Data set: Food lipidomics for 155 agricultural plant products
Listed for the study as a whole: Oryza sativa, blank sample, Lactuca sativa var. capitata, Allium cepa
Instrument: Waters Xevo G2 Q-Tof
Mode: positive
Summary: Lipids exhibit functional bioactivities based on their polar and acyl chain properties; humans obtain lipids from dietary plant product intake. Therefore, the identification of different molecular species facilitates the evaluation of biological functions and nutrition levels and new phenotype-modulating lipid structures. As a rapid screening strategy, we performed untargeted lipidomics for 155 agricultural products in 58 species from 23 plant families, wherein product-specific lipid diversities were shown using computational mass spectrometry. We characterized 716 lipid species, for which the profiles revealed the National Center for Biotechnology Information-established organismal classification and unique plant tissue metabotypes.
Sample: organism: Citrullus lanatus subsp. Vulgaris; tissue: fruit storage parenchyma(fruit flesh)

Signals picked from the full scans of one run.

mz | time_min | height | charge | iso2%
139.124 | 11.92 | 5.8e2 | - | -
427.376 | 11.92 | 5.7e2 | - | -
183.106 | 11.92 | 3.7e2 | - | -
156.142 | 11.93 | 3.3e2 | - | -
338.331 | 11.93 | 5.0e2 | - | -
170.156 | 11.93 | 3.5e2 | - | -
125.106 | 11.93 | 3.4e2 | - | -
111.095 | 11.93 | 3.2e2 | - | -
392.294 | 11.94 | 4.3e2 | - | -
142.126 | 11.94 | 3.9e2 | - | -
198.157 | 11.94 | 3.0e2 | - | -
149.027 | 11.95 | 8.6e2 | - | -
137.109 | 11.95 | 3.6e2 | - | -
125.110 | 11.95 | 4.3e2 | - | -
237.112 | 11.95 | 3.2e2 | - | -
171.154 | 11.96 | 5.1e2 | - | -
183.148 | 11.96 | 1.1e3 | - | -
392.286 | 11.97 | 9.0e2 | - | -
301.215 | 11.97 | 5.4e2 | - | -
207.160 | 11.97 | 6.0e2 | - | -
142.123 | 11.97 | 4.8e2 | - | -
199.170 | 11.97 | 4.8e2 | - | -
688.491 | 11.99 | 3.9e2 | - | -
536.445 | 11.99 | 3.2e2 | - | -
183.151 | 11.99 | 8.6e2 | - | -
129.105 | 12.00 | 4.7e2 | - | -
338.341 | 12.01 | 5.5e2 | - | -
219.177 | 12.01 | 4.2e2 | - | -
279.162 | 12.01 | 4.0e2 | - | -
171.152 | 12.02 | 5.8e2 | - | -
156.138 | 12.02 | 3.8e2 | - | -
155.118 | 12.02 | 5.9e2 | - | -
128.107 | 12.02 | 7.7e2 | - | -
137.114 | 12.03 | 3.4e2 | - | -
171.113 | 12.03 | 3.6e2 | - | -
690.502 | 12.03 | 3.0e2 | - | -
301.218 | 12.04 | 4.8e2 | - | -
184.155 | 12.04 | 4.6e2 | - | -
158.156 | 12.04 | 3.9e2 | - | -
156.143 | 12.05 | 3.7e2 | - | -
427.378 | 12.05 | 4.9e2 | - | -
279.159 | 12.05 | 4.3e2 | - | -
125.107 | 12.05 | 3.9e2 | - | -
170.155 | 12.05 | 2.9e2 | - | -
142.125 | 12.06 | 5.4e2 | - | -
114.090 | 12.06 | 5.2e2 | - | -
111.094 | 12.06 | 4.4e2 | - | -
129.104 | 12.06 | 3.6e2 | - | -
149.025 | 12.07 | 7.6e2 | - | -
167.032 | 12.07 | 3.5e2 | - | -
279.153 | 12.08 | 6.6e2 | - | -
427.367 | 12.09 | 7.4e2 | - | -
183.148 | 12.09 | 7.3e2 | - | -
139.121 | 12.09 | 5.5e2 | - | -
536.433 | 12.10 | 4.1e2 | - | -
786.614 | 12.10 | 3.1e2 | - | -
139.125 | 12.10 | 6.6e2 | - | -
206.153 | 12.10 | 4.3e2 | - | -
338.337 | 12.10 | 3.5e2 | - | -
392.293 | 12.11 | 4.1e2 | - | -
158.153 | 12.11 | 4.0e2 | - | -
207.156 | 12.11 | 3.5e2 | - | -
209.081 | 12.11 | 2.9e2 | - | -
198.161 | 12.11 | 2.9e2 | - | -
427.379 | 12.12 | 7.3e2 | - | -
156.139 | 12.12 | 4.0e2 | - | -
165.139 | 12.12 | 2.9e2 | - | -
392.288 | 12.13 | 5.4e2 | - | -
125.108 | 12.13 | 6.0e2 | - | -
301.219 | 12.13 | 4.4e2 | - | -
153.135 | 12.13 | 3.7e2 | - | -
170.154 | 12.13 | 3.5e2 | - | -
241.204 | 12.14 | 3.1e2 | - | -
111.092 | 12.15 | 3.1e2 | - | -
149.927 | 12.16 | 7.0e2 | - | -
155.117 | 12.16 | 5.1e2 | - | -
129.103 | 12.16 | 4.2e2 | - | -
206.155 | 12.16 | 3.0e2 | - | -
142.119 | 12.18 | 5.0e2 | - | -
139.121 | 12.18 | 4.1e2 | - | -
338.344 | 12.18 | 3.1e2 | - | -
199.171 | 12.19 | 5.0e2 | - | -
142.127 | 12.19 | 4.2e2 | - | -
114.093 | 12.19 | 4.8e2 | - | -
207.161 | 12.20 | 4.9e2 | - | -
171.143 | 12.20 | 4.7e2 | - | -
301.223 | 12.20 | 4.6e2 | - | -
155.107 | 12.20 | 4.2e2 | - | -
279.161 | 12.20 | 9.3e2 | - | -
128.109 | 12.21 | 1.0e3 | - | -
137.109 | 12.21 | 5.4e2 | - | -
125.111 | 12.21 | 4.2e2 | - | -
149.025 | 12.21 | 9.0e2 | - | -
111.096 | 12.22 | 3.5e2 | - | -
142.125 | 12.22 | 5.3e2 | - | -
167.036 | 12.22 | 4.7e2 | - | -
151.124 | 12.22 | 4.2e2 | - | -
129.102 | 12.22 | 4.0e2 | - | -
184.162 | 12.23 | 4.5e2 | - | -
338.337 | 12.23 | 3.6e2 | - | -
